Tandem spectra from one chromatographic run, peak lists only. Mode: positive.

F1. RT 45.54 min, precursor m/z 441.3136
mz = [441.315, 177.126, 357.194, 393.192, 438.404, 222.754, 175.146, 438.779, 222.226, 296.332, 178.088, 439.280, 185.043, 371.161, 251.234, 438.296, 121.097, 189.161, 438.454, 423.372, 439.233, 307.003]
relInt = [100, 22, 21, 21, 21, 20, 20, 20, 19, 19, 18, 18, 17, 17, 15, 15, 15, 15, 14, 14, 14, 11]

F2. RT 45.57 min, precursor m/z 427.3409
mz = [427.342, 226.953, 217.195, 424.482, 145.114, 215.755, 425.369, 185.105, 425.298, 385.226, 329.298, 165.089, 158.958, 167.053, 207.111, 275.308, 203.130, 257.190, 161.088, 214.178, 155.006, 225.158]
relInt = [100, 48, 39, 36, 35, 35, 35, 34, 34, 33, 33, 30, 29, 29, 28, 27, 27, 27, 26, 26, 25, 25]

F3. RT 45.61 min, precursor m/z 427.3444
mz = [425.301, 226.948, 167.058, 205.118, 377.745, 159.116, 204.180, 390.217, 148.126, 135.114, 143.085, 409.322, 425.219, 386.267, 158.960, 425.256, 275.213, 387.997, 138.960, 155.009, 203.141, 161.128]
relInt = [100, 98, 90, 86, 86, 77, 77, 77, 74, 69, 69, 68, 68, 66, 65, 63, 61, 58, 55, 55, 55, 48]

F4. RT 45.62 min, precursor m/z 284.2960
mz = [151.908, 130.132, 158.151, 150.095, 102.089, 172.159, 248.220]
relInt = [100, 84, 75, 73, 47, 24, 11]

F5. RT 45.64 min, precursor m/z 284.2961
mz = [284.296, 91.999, 273.836, 138.981, 100.110, 207.891, 282.271, 263.079, 282.181, 244.131, 233.032, 238.181, 181.158, 224.041, 229.142, 243.032, 244.236, 277.024, 116.101, 72.018]
relInt = [100, 14, 13, 13, 12, 12, 11, 11, 11, 10, 10, 10, 9, 8, 7, 5, 4, 4, 4, 2]

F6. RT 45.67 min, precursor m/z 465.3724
mz = [465.366, 463.296, 463.190, 407.174, 279.263, 358.290, 402.214, 138.134, 253.085, 446.369, 264.151, 368.268, 327.231, 353.249, 209.148, 227.126, 463.266, 405.307, 445.382, 357.143, 463.355, 463.425]
relInt = [100, 51, 41, 30, 28, 26, 26, 25, 25, 25, 24, 24, 23, 23, 23, 23, 22, 21, 21, 21, 21, 21]

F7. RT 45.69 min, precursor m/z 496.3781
mz = [372.266, 226.953, 218.161, 161.129, 494.254, 201.013, 284.202, 173.129, 373.247, 158.972, 217.104, 293.219, 202.137, 240.145, 323.186, 477.388, 427.133, 494.124, 297.124, 454.352, 481.350, 228.152]
relInt = [100, 75, 60, 58, 58, 54, 53, 52, 52, 51, 51, 51, 49, 49, 46, 46, 45, 45, 44, 44, 44, 43]

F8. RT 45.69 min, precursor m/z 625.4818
mz = [623.479, 230.153, 625.478, 555.268, 576.393, 610.431, 218.156, 264.235, 623.255, 623.890, 383.164, 131.071, 309.238, 431.401, 121.099, 146.095, 219.139, 353.237, 270.974, 463.233, 507.317, 538.510]
relInt = [100, 97, 90, 70, 59, 56, 53, 52, 51, 51, 50, 49, 49, 49, 48, 48, 48, 48, 47, 47, 47, 47]

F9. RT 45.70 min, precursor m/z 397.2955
mz = [397.296, 145.102, 215.146, 239.259, 262.199, 216.104, 327.198, 245.203, 264.267, 316.048, 338.293, 304.702, 330.252, 205.005, 299.277, 131.871, 395.228, 395.336, 302.152, 326.997, 329.284, 395.767]
relInt = [100, 49, 34, 33, 33, 32, 32, 30, 29, 29, 29, 27, 25, 23, 23, 23, 21, 21, 19, 18, 15, 14]

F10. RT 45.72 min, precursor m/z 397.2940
mz = [397.289, 341.255, 327.231, 380.328, 194.970, 329.237, 355.161, 378.299, 395.228, 142.078, 203.178, 155.009, 265.954, 380.302, 196.871, 240.182, 324.141, 175.144, 160.113, 269.722]
relInt = [100, 27, 25, 23, 23, 22, 21, 20, 19, 19, 19, 18, 16, 16, 14, 14, 13, 13, 5, 3]

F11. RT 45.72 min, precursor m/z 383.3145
mz = [383.311, 133.093, 315.225, 263.163, 119.086, 340.257, 381.304, 235.128, 381.181, 97.068, 338.345, 273.264, 271.925, 315.179, 270.010, 343.267, 352.296, 268.753, 364.322, 283.880, 366.100]
relInt = [100, 44, 44, 43, 42, 42, 40, 37, 33, 32, 32, 31, 29, 26, 26, 24, 24, 23, 23, 14, 9]

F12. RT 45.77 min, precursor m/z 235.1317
mz = [164.146, 121.125, 233.113]
relInt = [100, 90, 71]

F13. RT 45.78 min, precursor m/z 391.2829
mz = [391.278, 228.065, 239.243, 239.274, 309.136, 208.163, 225.006, 321.226, 158.958, 389.250, 184.065, 333.170, 389.294, 154.969, 305.201, 308.297, 347.016, 98.983, 124.894, 389.196, 323.121, 251.215]
relInt = [100, 25, 25, 24, 24, 23, 20, 20, 19, 19, 18, 18, 18, 18, 18, 18, 18, 17, 16, 14, 13, 7]

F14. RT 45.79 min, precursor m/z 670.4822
mz = [164.010, 668.513, 668.627, 668.465, 456.345, 285.245, 169.046, 265.004, 315.864, 552.418, 120.972, 347.212, 379.250, 158.119, 163.152, 605.609, 390.303, 571.432, 625.510, 233.116, 312.045, 252.044]
relInt = [100, 100, 95, 86, 71, 69, 68, 66, 66, 65, 64, 64, 64, 62, 62, 62, 61, 61, 61, 60, 60, 57]

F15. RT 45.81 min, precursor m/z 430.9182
mz = [226.953, 429.333, 90.980, 321.205, 365.157, 313.273, 428.353, 158.957, 120.968, 158.991, 263.237, 311.305, 362.934, 177.092, 353.253, 216.142, 260.162, 295.748, 219.134, 256.172, 308.211, 363.173]
relInt = [100, 51, 35, 34, 34, 32, 31, 28, 27, 26, 26, 26, 26, 26, 26, 25, 25, 25, 24, 24, 24, 24]

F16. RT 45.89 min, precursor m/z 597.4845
mz = [597.485, 595.466, 249.148, 145.109, 594.494, 365.187, 409.335, 179.082, 204.109, 594.447, 148.131, 591.053, 144.954, 283.167, 271.181, 595.320, 175.139, 377.722, 415.502, 564.339, 191.006, 330.183]
relInt = [100, 78, 49, 44, 40, 38, 37, 35, 34, 34, 31, 31, 31, 31, 30, 30, 29, 29, 29, 29, 28, 28]

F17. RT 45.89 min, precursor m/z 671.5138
mz = [671.519, 669.480, 668.485, 668.353, 669.549, 385.167, 668.147, 370.205, 509.439, 669.931, 521.305, 337.245, 669.618, 163.091, 120.963, 669.398, 358.301, 555.484, 145.045, 230.184, 515.310, 601.478]
relInt = [100, 62, 44, 44, 44, 38, 38, 36, 35, 33, 32, 31, 31, 29, 29, 29, 28, 28, 28, 28, 28, 28]

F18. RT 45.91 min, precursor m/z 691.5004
mz = [691.497, 689.525, 687.451, 688.453, 366.244, 658.416, 121.119, 642.387, 167.980, 359.156, 408.266, 221.010, 447.293, 688.553, 317.275, 673.564, 117.057, 673.526, 515.329, 688.785, 198.966, 490.449]
relInt = [100, 86, 28, 24, 17, 16, 14, 14, 14, 14, 13, 13, 13, 13, 13, 13, 13, 13, 12, 12, 12, 12]

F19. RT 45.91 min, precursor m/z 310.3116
mz = [310.311, 268.297, 208.065, 130.128, 276.273, 107.081, 187.113, 97.078, 124.071, 207.220, 153.163, 308.148, 293.287, 199.850, 275.315, 114.090, 174.936, 296.007, 107.966, 157.136, 226.213, 275.283]
relInt = [100, 45, 44, 43, 43, 42, 42, 41, 41, 40, 39, 39, 37, 35, 35, 34, 34, 34, 33, 32, 32, 32]

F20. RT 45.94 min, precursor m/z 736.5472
mz = [733.547, 734.545, 736.541, 184.065, 714.440, 424.266, 421.244, 288.198, 668.539, 184.095, 680.451, 732.915, 494.801, 495.991, 164.006, 173.129, 326.239, 704.414, 397.332, 687.169, 120.961, 146.993]
relInt = [100, 65, 49, 37, 20, 19, 18, 18, 18, 17, 17, 17, 17, 17, 17, 16, 16, 16, 16, 16, 16, 15]

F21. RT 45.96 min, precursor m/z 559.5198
mz = [557.443, 559.516, 557.378, 557.226, 446.227, 279.255, 198.969, 557.020, 109.099, 539.511, 557.495, 259.116, 142.942, 526.324, 105.052, 160.027, 556.479, 137.067, 330.916, 350.215, 308.289, 557.278]
relInt = [100, 75, 63, 62, 50, 46, 45, 45, 44, 44, 44, 43, 42, 42, 42, 42, 42, 40, 39, 39, 38, 38]

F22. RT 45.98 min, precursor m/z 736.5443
mz = [733.534, 734.545, 733.542, 732.504, 322.220, 505.310, 534.276, 426.281, 279.178, 665.452, 486.299, 441.264, 157.095, 286.263, 671.860, 378.227, 681.411, 185.075, 363.247, 497.298, 550.530, 597.230]
relInt = [100, 77, 68, 26, 23, 23, 23, 23, 22, 22, 22, 21, 21, 21, 20, 20, 20, 19, 19, 19, 19, 19]

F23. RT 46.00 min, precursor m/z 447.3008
mz = [447.296, 381.294, 407.333, 382.304, 405.228, 202.123, 444.802, 216.140, 356.064, 345.163, 408.330, 344.236, 232.152, 343.193, 360.347, 398.184, 386.213, 428.215, 435.164, 444.999, 230.154, 404.042]
relInt = [100, 60, 54, 43, 43, 39, 39, 38, 38, 35, 35, 34, 33, 33, 33, 33, 32, 32, 32, 32, 30, 30]

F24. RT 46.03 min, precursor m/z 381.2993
mz = [381.297, 299.280, 281.276, 249.080, 289.252, 162.077, 379.278, 248.148, 160.126, 359.336, 315.235, 356.185, 239.031, 215.152, 223.093, 379.359, 295.221, 352.214, 379.328, 378.167, 281.300]
relInt = [100, 22, 22, 21, 21, 20, 19, 17, 17, 17, 16, 15, 14, 13, 13, 13, 12, 12, 10, 7, 5]

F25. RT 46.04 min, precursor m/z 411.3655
mz = [153.052, 411.365, 109.063, 394.222, 151.078, 191.193, 105.070, 305.209, 409.399, 205.216, 97.062, 119.012, 247.147, 157.098, 177.163, 301.148, 155.017, 409.341, 228.041, 286.230, 408.214, 409.472]
relInt = [100, 100, 79, 77, 74, 71, 68, 67, 67, 65, 64, 62, 62, 61, 61, 59, 56, 56, 55, 55, 53, 53]

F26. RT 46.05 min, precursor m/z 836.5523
mz = [226.950, 651.528, 652.547, 765.574, 569.171, 479.202, 655.601, 267.267, 834.643, 833.589, 337.051, 778.591, 133.093, 269.125, 654.558, 207.799, 386.299, 487.223, 508.267, 131.086, 146.984, 653.622]
relInt = [100, 94, 80, 67, 65, 59, 59, 57, 57, 54, 50, 50, 49, 48, 48, 45, 45, 44, 43, 42, 42, 42]

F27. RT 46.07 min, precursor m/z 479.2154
mz = [479.220, 461.201, 124.942, 174.112, 460.945, 198.972, 397.411, 454.372, 288.016, 187.094, 462.198, 191.176, 188.063, 142.945, 310.319, 354.214, 225.242, 413.312, 252.740, 441.304, 476.268, 370.117]
relInt = [100, 63, 43, 36, 36, 33, 32, 31, 29, 29, 29, 28, 27, 26, 25, 25, 24, 24, 23, 23, 23, 23]

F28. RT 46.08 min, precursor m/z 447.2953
mz = [381.298, 425.340, 445.337, 188.047, 444.341, 445.288, 417.234, 387.242, 202.124, 334.159, 348.184, 226.052, 312.038, 392.227, 425.376, 226.955, 228.137, 363.210, 139.082, 422.318, 445.381, 188.104]
relInt = [100, 82, 79, 71, 71, 67, 66, 62, 60, 60, 60, 59, 57, 57, 57, 56, 56, 55, 54, 52, 52, 51]

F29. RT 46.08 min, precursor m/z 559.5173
mz = [559.519, 557.366, 557.440, 253.163, 96.097, 548.413, 555.812, 155.840, 240.932, 525.809, 557.548, 556.459, 532.028, 245.188, 317.145, 407.130, 226.183, 525.349, 546.499, 302.308, 525.317, 503.499]
relInt = [100, 64, 57, 41, 39, 38, 38, 37, 37, 37, 35, 35, 31, 30, 30, 30, 29, 29, 29, 28, 28, 27]

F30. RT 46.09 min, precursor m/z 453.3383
mz = [437.209, 451.325, 124.941, 337.266, 335.261, 217.143, 359.178, 385.167, 366.218, 207.174, 227.027, 320.226, 389.746, 410.257, 433.323, 409.975, 421.261, 359.242, 410.285, 415.287, 263.247, 438.218]
relInt = [100, 59, 48, 45, 44, 39, 39, 39, 37, 35, 35, 34, 34, 34, 34, 34, 34, 33, 33, 33, 31, 30]

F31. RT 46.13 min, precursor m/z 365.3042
mz = [365.304, 226.951, 55.015, 363.270, 363.302, 362.251, 147.094, 90.974, 158.961, 217.186, 251.079, 199.106, 233.095, 159.959]
relInt = [100, 43, 32, 32, 32, 26, 25, 24, 24, 24, 24, 22, 20, 7]

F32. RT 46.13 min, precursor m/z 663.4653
mz = [661.503, 661.470, 594.511, 648.640, 607.393, 660.547, 632.446, 525.485, 159.141, 313.197, 264.271, 523.407, 439.195, 577.466, 660.498, 224.011, 274.102, 619.465, 318.310, 592.580, 283.227, 524.496]
relInt = [100, 88, 63, 60, 56, 53, 51, 50, 49, 47, 46, 44, 43, 43, 41, 39, 39, 37, 36, 36, 35, 35]

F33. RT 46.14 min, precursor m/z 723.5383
mz = [685.433, 686.438, 721.467, 721.543, 542.491, 332.231, 486.041, 687.441, 410.240, 719.585, 656.284, 463.321, 164.005, 364.294, 633.326, 685.656, 525.324, 692.458, 244.086, 431.219, 636.463, 659.533]
relInt = [100, 36, 15, 7, 6, 6, 6, 6, 5, 5, 5, 5, 5, 5, 5, 5, 5, 5, 5, 5, 5, 5]

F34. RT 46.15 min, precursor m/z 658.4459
mz = [658.436, 517.421, 120.966, 164.007, 654.500, 376.141, 496.434, 594.509, 308.265, 656.404, 656.613, 243.214, 299.258, 359.161, 493.048, 612.231, 232.133, 280.275, 437.196, 162.149, 198.962, 639.452]
relInt = [100, 32, 21, 20, 17, 15, 14, 14, 13, 12, 12, 11, 11, 11, 11, 11, 11, 11, 11, 11, 11, 11]

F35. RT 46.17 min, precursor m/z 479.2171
mz = [479.210, 124.935, 461.218, 142.942, 462.211, 48.897, 436.378, 178.002, 464.386, 268.117, 438.339, 135.001, 431.358, 477.378, 414.284, 461.284, 187.093, 259.190, 462.473, 476.348, 446.379, 477.295]
relInt = [100, 39, 30, 26, 22, 21, 21, 18, 18, 17, 17, 16, 16, 16, 15, 15, 15, 15, 15, 15, 14, 14]

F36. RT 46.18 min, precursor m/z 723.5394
mz = [685.433, 686.434, 723.533, 584.457, 721.535, 685.238, 719.571, 685.198, 683.220, 686.014, 721.344, 641.397, 694.964, 159.808, 368.239, 583.442, 687.449, 315.237, 691.975, 355.257, 686.204, 694.430]
relInt = [100, 57, 56, 15, 14, 11, 11, 10, 10, 10, 9, 8, 8, 8, 8, 8, 8, 8, 7, 7, 7, 7]

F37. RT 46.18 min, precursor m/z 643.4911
mz = [641.474, 641.513, 641.563, 556.372, 438.403, 232.145, 640.924, 248.154, 507.455, 263.252, 581.527, 607.870, 142.942, 317.331, 641.180, 199.015, 364.286, 491.302, 230.158, 358.167, 574.504, 640.494]
relInt = [100, 90, 39, 30, 27, 26, 26, 26, 25, 25, 25, 25, 24, 24, 24, 24, 24, 24, 23, 23, 23, 23]

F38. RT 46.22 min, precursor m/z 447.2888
mz = [447.285, 188.043, 425.359, 243.090, 159.095, 381.290, 242.948, 211.119, 97.060, 220.147, 440.784, 231.165, 306.178, 346.199, 382.968, 189.037, 242.997, 444.805, 445.234, 152.067, 344.199, 121.112]
relInt = [100, 24, 9, 6, 6, 5, 5, 5, 5, 5, 5, 5, 4, 4, 4, 4, 4, 4, 4, 4, 4, 4]

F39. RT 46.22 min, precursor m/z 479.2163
mz = [479.218, 394.237, 462.478, 124.936, 461.198, 362.251, 463.320, 190.094, 239.021, 227.128, 466.300, 210.155, 306.181, 373.029, 395.252, 142.945, 436.376, 258.183, 437.359, 462.200, 154.000, 435.361]
relInt = [100, 43, 36, 34, 29, 26, 26, 24, 23, 22, 21, 21, 21, 21, 21, 20, 20, 20, 19, 19, 18, 18]

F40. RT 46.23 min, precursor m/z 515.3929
mz = [515.388, 513.412, 381.281, 513.344, 512.314, 512.876, 412.317, 218.080, 327.237, 451.190, 381.922, 511.318, 233.942, 133.081, 499.406, 429.313, 457.284, 481.807, 137.133, 218.151, 335.114, 422.211]
relInt = [100, 47, 36, 36, 35, 31, 27, 27, 26, 26, 26, 26, 25, 23, 23, 23, 22, 22, 22, 22, 22, 22]

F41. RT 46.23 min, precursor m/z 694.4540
mz = [694.449, 692.471, 691.450, 692.536, 690.501, 691.971, 415.217, 68.904, 410.030, 673.114, 264.157, 419.238, 692.782, 628.422, 105.048, 429.177, 463.205, 627.465, 599.253, 623.467, 628.516, 202.113]
relInt = [100, 94, 37, 33, 31, 29, 27, 25, 24, 24, 23, 23, 23, 22, 22, 22, 22, 22, 21, 21, 21, 21]

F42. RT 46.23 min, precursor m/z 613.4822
mz = [611.469, 569.181, 610.092, 223.892, 610.494, 136.960, 299.042, 501.202, 611.404, 182.060, 182.941, 306.150, 307.059, 570.647, 577.354, 164.932, 301.216, 428.172, 461.200, 198.973, 325.229, 611.320]
relInt = [100, 52, 30, 30, 26, 26, 25, 25, 25, 25, 24, 23, 23, 23, 23, 22, 22, 22, 22, 22, 22, 21]

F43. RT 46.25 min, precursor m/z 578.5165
mz = [578.514, 576.438, 576.386, 575.277, 390.252, 576.474, 380.226, 534.277, 491.435, 576.889, 376.251, 576.834, 555.361, 402.261, 547.358, 184.065, 200.979, 218.228, 301.214, 545.351, 253.815, 561.328]
relInt = [100, 24, 23, 23, 19, 19, 18, 18, 17, 17, 16, 16, 16, 15, 15, 15, 15, 15, 14, 14, 14, 14]

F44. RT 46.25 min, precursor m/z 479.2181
mz = [461.199, 479.213, 238.115, 351.125, 463.475, 477.306, 410.224, 161.103, 394.273, 477.347, 409.335, 200.984, 437.364, 124.934, 232.097, 476.406, 164.916, 448.841, 142.946, 421.341, 462.217, 476.315]
relInt = [100, 94, 61, 58, 54, 54, 53, 52, 50, 50, 46, 44, 44, 43, 42, 42, 41, 41, 40, 40, 39, 39]

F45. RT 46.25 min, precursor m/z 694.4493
mz = [694.443, 691.532, 692.465, 691.312, 628.497, 691.470, 158.973, 691.438, 692.128, 692.542, 388.788, 398.195, 690.530, 297.249, 676.808, 388.146, 508.104, 550.489, 641.958, 653.461, 673.563, 109.101]
relInt = [100, 34, 17, 17, 14, 14, 13, 13, 12, 12, 12, 12, 12, 12, 12, 12, 12, 12, 12, 12, 11, 11]

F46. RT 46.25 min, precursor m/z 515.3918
mz = [515.386, 513.408, 218.148, 198.988, 425.257, 421.213, 322.153, 261.134, 378.174, 342.283, 448.348, 371.364, 389.224, 433.240, 303.153, 445.271, 473.306, 477.427, 226.949, 512.362, 430.315, 176.063]
relInt = [100, 29, 25, 24, 24, 24, 21, 20, 20, 19, 19, 19, 19, 19, 19, 19, 19, 19, 18, 18, 17, 17]

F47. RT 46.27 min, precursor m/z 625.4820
mz = [623.460, 625.482, 623.499, 622.491, 570.438, 440.480, 188.112, 585.337, 226.958, 231.132, 199.153, 325.240, 232.129, 447.313, 585.299, 205.113, 341.353, 420.880, 591.453, 623.552, 398.283, 459.848]
relInt = [100, 72, 39, 32, 29, 28, 27, 27, 26, 26, 25, 25, 24, 24, 24, 23, 23, 23, 23, 23, 22, 22]

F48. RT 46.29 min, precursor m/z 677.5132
mz = [677.513, 675.534, 675.493, 590.455, 675.611, 611.463, 348.249, 241.182, 297.192, 613.483, 334.213, 612.489, 674.461, 323.228, 435.276, 164.928, 362.248, 477.188, 673.755, 435.304, 631.072, 226.949]
relInt = [100, 76, 47, 46, 44, 44, 40, 37, 36, 36, 33, 32, 32, 31, 30, 30, 30, 28, 28, 27, 27, 27]

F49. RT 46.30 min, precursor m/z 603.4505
mz = [603.452, 601.463, 506.287, 158.960, 600.524, 271.243, 166.086, 180.984, 537.564, 210.969, 127.110, 137.061, 349.190, 538.247, 197.074, 142.973, 197.016, 233.210, 550.396, 561.371, 587.514, 590.337]
relInt = [100, 69, 44, 39, 37, 36, 35, 35, 35, 34, 34, 33, 33, 31, 31, 30, 30, 30, 30, 30, 30, 30]

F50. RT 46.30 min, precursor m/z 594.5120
mz = [592.531, 594.503, 137.040, 592.867, 587.413, 588.023, 561.324, 592.495, 273.178, 359.355, 525.380, 464.255, 571.066, 165.085, 175.126, 461.047, 505.200, 572.644, 220.953, 525.457, 562.347, 574.521]
relInt = [100, 56, 52, 52, 49, 49, 46, 46, 43, 43, 43, 40, 40, 37, 37, 37, 37, 37, 36, 36, 36, 36]

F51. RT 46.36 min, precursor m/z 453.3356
mz = [453.330, 187.041, 450.351, 437.213, 263.236, 439.211, 142.963, 231.104, 205.055, 451.332, 326.176, 135.114, 338.197, 414.438, 442.187, 450.425, 124.939, 430.908, 414.260, 98.981, 287.269, 415.309]
relInt = [100, 71, 70, 50, 48, 47, 43, 42, 41, 41, 40, 39, 37, 36, 36, 35, 34, 34, 33, 31, 30, 30]

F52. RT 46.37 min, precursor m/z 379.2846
mz = [379.282, 151.090, 375.722, 158.084, 338.003, 319.260, 377.242, 377.319, 145.099, 363.311, 358.382, 334.165, 278.086, 305.197, 176.074]
relInt = [100, 15, 13, 12, 11, 10, 10, 9, 9, 9, 7, 7, 7, 5, 4]

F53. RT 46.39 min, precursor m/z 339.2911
mz = [339.289, 337.281, 134.999, 229.180, 174.093, 207.105, 147.828, 145.987, 143.130, 322.250, 337.098, 204.001, 243.090, 187.984]
relInt = [100, 46, 41, 39, 34, 34, 32, 30, 30, 30, 30, 24, 24, 22]

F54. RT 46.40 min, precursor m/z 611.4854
mz = [478.218, 609.478, 590.442, 609.767, 84.878, 198.971, 362.184, 609.736, 135.002, 504.275, 607.902, 359.181, 318.200, 142.933, 590.487, 135.121, 184.070, 514.417, 576.386, 235.112, 609.747, 242.075]
relInt = [100, 93, 89, 82, 76, 75, 74, 74, 72, 71, 71, 68, 67, 65, 65, 64, 64, 62, 62, 61, 61, 60]

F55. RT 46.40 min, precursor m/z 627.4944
mz = [625.474, 627.491, 140.874, 232.131, 473.213, 501.363, 467.314, 261.134, 624.082, 488.311, 609.201, 153.101, 211.105, 313.201, 624.754, 234.274, 466.429, 559.507, 606.407, 273.083, 488.851, 535.537]
relInt = [100, 81, 43, 41, 41, 41, 37, 35, 35, 34, 34, 32, 32, 32, 32, 30, 30, 30, 30, 30, 29, 29]

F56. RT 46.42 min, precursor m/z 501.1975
mz = [226.951, 158.961, 499.385, 431.339, 362.928, 142.930, 218.163, 456.312, 274.115, 499.477, 198.971, 498.395, 234.143, 429.288, 450.886, 290.152, 349.134, 483.410, 486.365, 499.340, 230.926, 151.076]
relInt = [100, 57, 52, 50, 41, 37, 37, 37, 34, 33, 32, 32, 31, 31, 31, 31, 31, 31, 31, 31, 30, 29]

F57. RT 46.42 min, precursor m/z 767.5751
mz = [226.954, 146.986, 767.580, 467.791, 763.545, 763.594, 279.258, 764.617, 765.578, 765.427, 629.472, 351.202, 628.564, 164.016, 373.213, 499.890, 340.299, 279.288, 337.130, 467.223, 487.309, 267.187]
relInt = [100, 91, 74, 60, 58, 55, 54, 50, 50, 49, 48, 46, 45, 44, 44, 43, 42, 41, 41, 41, 41, 40]

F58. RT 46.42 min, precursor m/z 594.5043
mz = [592.523, 594.500, 316.227, 562.360, 387.366, 175.149, 235.154, 366.319, 215.136, 348.239, 573.533, 592.613, 302.221, 313.271, 592.429, 249.148, 336.353, 560.305, 184.075, 228.969, 591.450, 592.307]
relInt = [100, 82, 40, 37, 34, 32, 32, 30, 30, 30, 30, 30, 29, 29, 29, 28, 28, 28, 27, 27, 27, 27]

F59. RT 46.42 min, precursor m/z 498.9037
mz = [158.967, 226.950, 362.931, 496.326, 431.352, 103.060, 326.212, 497.381, 497.278, 291.199, 496.813, 113.131, 234.155, 430.915, 111.114, 496.394, 198.971, 437.210, 468.285, 92.072, 290.145, 330.204]
relInt = [100, 100, 88, 68, 67, 62, 60, 58, 57, 54, 53, 52, 49, 49, 48, 48, 47, 47, 46, 45, 45, 45]

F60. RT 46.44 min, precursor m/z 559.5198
mz = [556.530, 142.937, 539.531, 557.423, 296.184, 208.162, 266.280, 273.197, 285.305, 421.443, 538.605, 105.084, 297.010, 123.085, 209.107, 215.163, 294.230, 249.160, 231.080, 559.516, 198.968, 461.268]
relInt = [100, 79, 74, 66, 60, 58, 51, 47, 47, 47, 47, 46, 46, 45, 45, 45, 45, 44, 42, 42, 41, 41]

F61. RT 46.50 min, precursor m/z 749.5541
mz = [709.373, 747.492, 611.486, 712.374, 746.522, 745.600, 711.370, 680.421, 303.121, 432.777, 721.279, 615.461, 746.450, 365.152, 215.140, 184.071, 205.121, 745.570, 401.747, 390.295, 452.395, 550.498]
relInt = [100, 94, 84, 74, 74, 71, 68, 66, 63, 63, 62, 61, 61, 60, 59, 58, 58, 57, 56, 54, 54, 54]

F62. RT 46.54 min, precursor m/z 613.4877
mz = [569.187, 611.481, 590.061, 563.351, 477.184, 609.730, 610.763, 423.287, 613.487, 309.157, 474.949, 144.062, 117.085, 609.781, 610.479, 63.025, 436.400, 611.350, 198.977, 451.351, 188.106, 277.182]
relInt = [100, 73, 65, 53, 52, 52, 51, 49, 48, 47, 46, 46, 44, 44, 43, 42, 42, 39, 38, 38, 37, 37]

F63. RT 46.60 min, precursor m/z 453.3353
mz = [453.332, 382.296, 451.335, 218.992, 438.192, 188.038, 138.131, 437.233, 199.134, 340.755, 433.344, 450.344, 451.821, 186.124, 383.175, 419.458, 380.269, 383.298, 174.124, 362.191, 450.436, 296.137]
relInt = [100, 78, 46, 44, 44, 39, 39, 39, 38, 38, 38, 38, 38, 37, 37, 37, 36, 35, 34, 34, 34, 32]

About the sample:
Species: Mus musculus
Acquired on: maXis
Sample: material: feces
Data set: Autism MIA mouse model 20140808
